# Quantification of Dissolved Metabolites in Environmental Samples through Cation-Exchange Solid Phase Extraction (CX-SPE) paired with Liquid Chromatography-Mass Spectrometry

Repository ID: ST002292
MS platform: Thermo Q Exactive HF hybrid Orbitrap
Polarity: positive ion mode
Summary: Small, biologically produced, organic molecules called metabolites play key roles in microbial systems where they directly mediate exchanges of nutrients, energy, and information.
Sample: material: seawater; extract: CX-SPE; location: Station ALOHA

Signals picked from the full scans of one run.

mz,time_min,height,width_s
587.250,12.42,5.3e4,54
131.082,12.42,4.7e4,7
168.113,12.42,3.5e4,5
141.074,12.42,3.5e4,7
158.986,12.42,3.1e4,9
100.051,12.42,3.1e4,5
146.093,12.42,2.8e4,5
167.093,12.42,2.4e4,7
153.077,12.42,2.3e4,31
170.129,12.42,2.1e4,7
137.082,12.42,2.0e4,14
86.072,12.42,1.9e4,129
115.051,12.42,1.9e4,16
185.140,12.42,1.9e4,17
141.102,12.42,1.8e4,126
139.098,12.42,1.8e4,30
318.900,12.42,1.8e4,42
130.159,12.49,1.3e5,96
106.053,12.49,3.2e4,5
176.067,12.50,6.3e4,12
288.976,12.57,1.7e4,17
483.111,12.63,8.3e4,10
398.125,12.63,3.3e4,13
274.038,12.63,1.8e4,14
215.089,12.63,1.7e4,6
413.266,12.63,1.7e4,58
106.053,12.65,3.5e4,8
379.150,12.65,3.1e4,11
437.102,12.65,2.5e4,11
371.187,12.68,1.2e5,12
461.128,12.68,7.2e4,11
393.120,12.68,6.2e4,11
337.154,12.68,4.2e4,12
204.033,12.68,3.0e4,23
457.087,12.68,2.4e4,11
374.195,12.68,2.4e4,12
505.093,12.68,2.0e4,13
157.134,12.68,1.9e4,209
355.935,12.68,1.7e4,32
376.143,12.70,1.5e5,12
588.233,12.70,9.0e4,11
435.105,12.70,7.8e4,12
587.751,12.71,2.6e4,42
89.042,12.71,2.1e4,8
452.322,12.71,1.8e4,97
521.180,12.73,2.4e4,9
543.162,12.75,2.1e4,6
187.006,12.75,2.0e4,22
252.048,12.76,1.7e4,20
378.111,12.78,5.3e4,12
333.039,12.78,3.9e4,9
355.021,12.78,3.1e4,10
204.979,12.78,2.7e4,12
428.083,12.78,1.7e4,10
228.998,12.79,1.2e5,13
246.964,12.79,3.2e4,13
130.098,12.79,2.3e4,14
127.025,12.81,7.9e4,12
238.977,12.81,6.4e4,13
294.969,12.81,6.2e4,13
400.093,12.81,4.4e4,11
311.057,12.81,4.2e4,7
170.012,12.81,2.9e4,11
334.962,12.81,2.3e4,10
162.998,12.81,1.9e4,12
216.995,12.83,1.2e5,13
114.103,12.83,3.2e4,13
184.980,12.83,2.3e4,19
172.024,12.83,2.0e4,11
103.956,12.83,1.8e4,222
286.956,12.84,1.7e4,12
195.013,12.86,2.2e4,10
278.969,12.88,1.7e4,12
296.053,13.04,5.4e4,85
78.956,13.04,4.1e4,231
70.066,13.07,9.1e4,24
112.062,13.07,5.6e4,14
106.066,13.07,1.9e4,21
340.042,13.07,1.9e4,34
212.056,13.09,2.4e4,10
296.045,13.14,1.9e4,8
322.867,13.14,1.8e4,83
133.064,13.14,1.7e4,73
340.883,13.17,4.5e4,77
357.990,13.17,1.7e4,73
362.023,13.19,5.3e4,84
292.876,13.29,4.0e4,84
402.883,13.29,1.9e4,89
186.953,13.29,1.9e4,119
226.905,13.32,3.8e4,77
332.869,13.35,2.2e4,83
200.968,13.39,1.7e4,118
198.149,13.44,1.9e4,345
144.113,13.45,2.2e4,41
220.925,13.47,4.1e4,61
242.908,13.47,2.9e4,52
318.901,13.48,2.9e4,84
87.092,13.50,1.5e5,14
194.998,13.50,2.1e4,183
262.960,13.55,2.0e4,22
178.993,13.57,3.2e4,26
200.975,13.57,2.6e4,29
142.948,13.58,5.3e4,67
146.926,13.60,1.8e4,83
164.930,13.62,7.4e4,67
106.053,13.65,3.3e4,200
168.946,13.70,1.6e5,87
220.947,13.70,1.9e4,12
186.912,13.71,5.4e4,74
207.018,13.71,5.0e4,171
230.917,13.73,3.8e4,87
198.965,13.73,3.1e4,12
296.918,13.73,2.9e4,85
129.957,13.73,2.6e4,87
184.920,13.73,2.5e4,84
290.884,13.73,2.3e4,78
96.056,13.75,6.2e4,17
120.056,13.75,3.7e4,15
214.984,13.75,2.6e4,155
202.934,13.75,2.5e4,90
70.041,13.75,2.0e4,17
84.081,13.75,1.9e4,29
106.066,13.75,1.7e4,15
112.062,13.76,5.8e4,18
120.081,13.76,2.2e4,8
108.056,13.76,2.2e4,13
144.081,13.76,2.0e4,23
108.045,13.76,1.8e4,24
190.108,13.76,1.7e4,43
260.981,13.78,3.2e4,12
216.096,13.78,2.4e4,17
97.051,13.78,1.8e4,16
178.986,13.80,3.8e4,171
450.341,13.81,1.7e4,34
274.910,13.91,1.1e5,85
402.016,13.91,2.4e4,82
246.965,13.96,1.0e5,15
319.107,13.97,3.3e4,13
287.991,13.97,3.2e4,13
458.053,13.97,1.8e4,11
268.947,13.99,7.6e4,13
193.002,13.99,4.1e4,182
152.071,13.99,3.1e4,4
322.911,13.99,2.3e4,90
105.045,14.02,5.4e4,20
120.941,14.02,1.8e4,88
208.934,14.04,3.3e4,119
308.939,14.04,2.7e4,14
422.869,14.06,1.8e4,87
92.071,14.10,5.7e4,56
310.877,14.12,2.2e4,28
181.034,14.14,8.9e4,269
250.892,14.17,3.7e4,85
204.913,14.19,6.0e4,42
180.895,14.19,1.9e4,51
130.958,14.19,1.8e4,84
194.988,14.20,2.2e4,16
130.098,14.20,2.1e4,8
380.875,14.20,1.8e4,79
270.885,14.22,2.8e4,36
202.922,14.22,2.3e4,78
374.912,14.32,4.6e4,9
304.923,14.32,4.3e4,21
326.905,14.32,2.6e4,9
324.914,14.32,1.9e4,17
308.939,14.33,1.4e5,21
286.957,14.33,6.0e4,20
284.921,14.33,3.9e4,20
480.035,14.33,2.7e4,12
364.935,14.33,2.6e4,20
414.930,14.33,1.7e4,19
141.984,14.35,2.1e4,139
248.961,14.36,5.0e4,16
126.970,14.36,4.5e4,43
542.915,14.36,2.4e4,16
289.987,14.36,2.4e4,18
528.900,14.36,2.1e4,12
514.905,14.36,1.7e4,12
140.986,14.38,9.9e4,63
492.923,14.38,5.9e4,15
250.025,14.38,3.2e4,28
254.980,14.38,2.3e4,35
459.056,14.38,1.9e4,19
134.071,14.38,1.7e4,111
210.113,14.38,1.7e4,8
214.960,14.40,2.9e4,11
554.923,14.40,2.8e4,14
266.010,14.40,2.6e4,10
269.950,14.40,1.8e4,19
262.939,14.41,1.0e5,15
444.003,14.41,9.2e4,10
309.974,14.41,4.6e4,20
439.048,14.41,2.8e4,10
710.890,14.41,2.4e4,10
683.031,14.41,2.0e4,13
170.097,14.41,1.8e4,193
694.917,14.43,1.3e5,12
660.046,14.43,1.8e4,11
677.073,14.43,1.7e4,11
465.986,14.44,1.5e5,12
